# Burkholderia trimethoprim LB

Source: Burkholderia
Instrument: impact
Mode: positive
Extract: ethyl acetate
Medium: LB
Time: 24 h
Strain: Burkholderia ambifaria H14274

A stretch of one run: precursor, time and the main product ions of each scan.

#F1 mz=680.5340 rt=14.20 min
231.143 (9), 350.258 (47), 350.760 (20), 351.261 (5), 353.266 (100), 354.269 (15), 387.242 (2), 515.396 (27), 515.896 (18), 516.398 (6)

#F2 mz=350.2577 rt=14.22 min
112.028 (25), 131.001 (38), 231.143 (19), 239.237 (18), 295.194 (28), 313.205 (22), 313.272 (27), 314.275 (11), 331.216 (13), 350.257 (100)

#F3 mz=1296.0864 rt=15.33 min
637.306 (16), 659.287 (100), 660.290 (38), 977.436 (20), 977.937 (21), 978.438 (13), 1293.091 (10), 1293.594 (14), 1294.102 (11), 1296.085 (35)

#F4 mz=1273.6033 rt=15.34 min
581.242 (15), 582.247 (4), 637.305 (100), 638.308 (35), 639.312 (6), 1273.601 (57)

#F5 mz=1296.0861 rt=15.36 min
637.306 (16), 659.287 (100), 660.290 (35), 661.294 (7), 977.435 (20), 977.936 (23), 978.437 (13), 1293.595 (11), 1294.104 (8), 1296.085 (38)

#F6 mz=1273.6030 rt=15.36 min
581.242 (15), 582.245 (4), 637.305 (100), 638.308 (33), 639.311 (6), 1273.601 (49)

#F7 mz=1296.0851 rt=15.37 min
637.305 (14), 659.287 (100), 660.291 (34), 977.434 (19), 977.936 (20), 978.438 (12), 1293.087 (8), 1293.599 (11), 1294.098 (8), 1296.085 (34)

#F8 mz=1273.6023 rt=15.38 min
581.243 (14), 582.247 (4), 637.305 (100), 638.309 (34), 639.312 (6), 1273.602 (45)

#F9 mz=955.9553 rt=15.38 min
393.087 (2), 525.180 (2), 581.242 (31), 582.245 (9), 583.249 (1), 637.305 (100), 638.309 (35), 639.311 (8), 640.317 (1)

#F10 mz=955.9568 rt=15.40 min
393.086 (1), 525.182 (3), 581.243 (33), 582.246 (10), 583.249 (2), 637.306 (100), 638.309 (35), 639.313 (8), 640.314 (1)

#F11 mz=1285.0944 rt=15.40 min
581.243 (10), 637.305 (100), 638.309 (38), 659.287 (51), 660.291 (18), 966.949 (10), 1273.603 (40), 1274.606 (29), 1275.605 (10), 1285.092 (18)

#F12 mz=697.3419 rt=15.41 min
147.116 (9), 337.024 (23), 393.086 (31), 525.181 (23), 581.243 (46), 582.247 (14), 637.304 (100), 638.309 (36), 639.310 (7), 659.286 (24)

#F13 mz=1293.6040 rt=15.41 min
637.306 (29), 638.309 (10), 659.287 (100), 660.291 (29), 974.956 (6), 975.459 (7), 977.435 (20), 977.937 (20), 978.441 (9), 1293.599 (17)

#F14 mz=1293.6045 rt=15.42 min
637.305 (27), 638.309 (11), 659.287 (100), 660.290 (31), 974.955 (6), 975.458 (6), 977.434 (19), 977.936 (18), 978.437 (9), 1293.600 (12)

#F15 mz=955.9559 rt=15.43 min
393.085 (1), 525.179 (3), 581.243 (32), 582.246 (9), 637.305 (100), 638.307 (33), 639.312 (6)

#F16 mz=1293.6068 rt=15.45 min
637.304 (30), 638.308 (12), 659.285 (100), 660.289 (29), 974.954 (7), 975.457 (8), 977.432 (22), 977.936 (20), 978.436 (10), 1293.601 (13)

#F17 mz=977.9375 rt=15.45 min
637.304 (15), 638.309 (5), 654.334 (4), 659.286 (100), 660.289 (37), 661.292 (7), 974.949 (6), 975.453 (7), 975.960 (4), 977.935 (69)

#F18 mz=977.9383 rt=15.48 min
637.305 (11), 638.306 (4), 659.285 (100), 660.290 (40), 661.292 (7), 975.453 (7), 977.936 (84)

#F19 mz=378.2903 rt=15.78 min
131.002 (29), 267.267 (18), 323.225 (22), 341.235 (22), 341.304 (30), 378.289 (100)

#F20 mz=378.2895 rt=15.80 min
112.028 (21), 131.001 (36), 267.267 (21), 323.226 (22), 341.306 (38), 378.288 (100)

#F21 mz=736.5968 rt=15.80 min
245.158 (3), 378.289 (23), 378.790 (10), 379.292 (3), 381.297 (100), 382.300 (18), 383.305 (1), 557.441 (15), 557.944 (12), 558.446 (4)

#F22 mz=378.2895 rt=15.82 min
112.028 (18), 131.001 (33), 267.267 (22), 341.236 (16), 341.304 (31), 342.308 (17), 378.287 (100)

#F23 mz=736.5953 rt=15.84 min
245.158 (3), 378.289 (23), 378.790 (12), 379.291 (3), 381.296 (100), 382.300 (18), 383.302 (1), 557.441 (13), 557.943 (10), 558.444 (4)

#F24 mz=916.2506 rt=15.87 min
378.289 (100), 378.790 (48), 379.291 (12), 557.442 (70), 557.944 (45), 558.445 (17), 736.596 (5)

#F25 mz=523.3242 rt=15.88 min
521.306 (29), 523.322 (100)

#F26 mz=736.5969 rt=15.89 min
245.157 (3), 378.288 (21), 378.790 (11), 379.291 (3), 381.297 (100), 382.301 (20), 383.306 (1), 557.442 (13), 557.944 (11), 558.445 (4)

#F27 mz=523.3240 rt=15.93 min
521.306 (22), 523.321 (100)

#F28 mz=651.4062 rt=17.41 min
279.156 (4), 595.343 (5), 649.391 (18), 651.405 (100)

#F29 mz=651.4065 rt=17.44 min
279.154 (5), 595.344 (5), 649.388 (22), 651.405 (100)

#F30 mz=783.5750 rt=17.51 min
301.141 (8), 393.296 (100), 394.300 (22), 395.300 (3), 413.264 (51), 414.266 (14)

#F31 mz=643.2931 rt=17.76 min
187.074 (12), 215.069 (21), 219.064 (16), 233.080 (20), 235.095 (8), 261.074 (15), 263.090 (8), 289.142 (8), 567.354 (10), 643.290 (100)

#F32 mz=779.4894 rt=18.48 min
723.425 (5), 777.472 (35), 779.487 (100)

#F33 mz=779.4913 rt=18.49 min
723.425 (5), 777.473 (25), 779.488 (100)

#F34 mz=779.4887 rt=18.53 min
723.429 (4), 777.472 (42), 779.486 (100)

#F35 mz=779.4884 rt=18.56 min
721.413 (4), 777.472 (63), 779.487 (100)

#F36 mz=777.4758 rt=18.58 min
257.077 (4), 721.409 (6), 777.471 (100)

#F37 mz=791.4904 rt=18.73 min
735.427 (5), 736.428 (2), 791.488 (100)

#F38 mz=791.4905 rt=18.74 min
735.429 (4), 736.429 (2), 791.489 (100)

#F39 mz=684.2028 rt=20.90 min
73.047 (100), 147.065 (70), 149.045 (39), 207.032 (52), 221.084 (82), 341.017 (89), 355.070 (41), 359.029 (52), 429.088 (51), 684.201 (96)
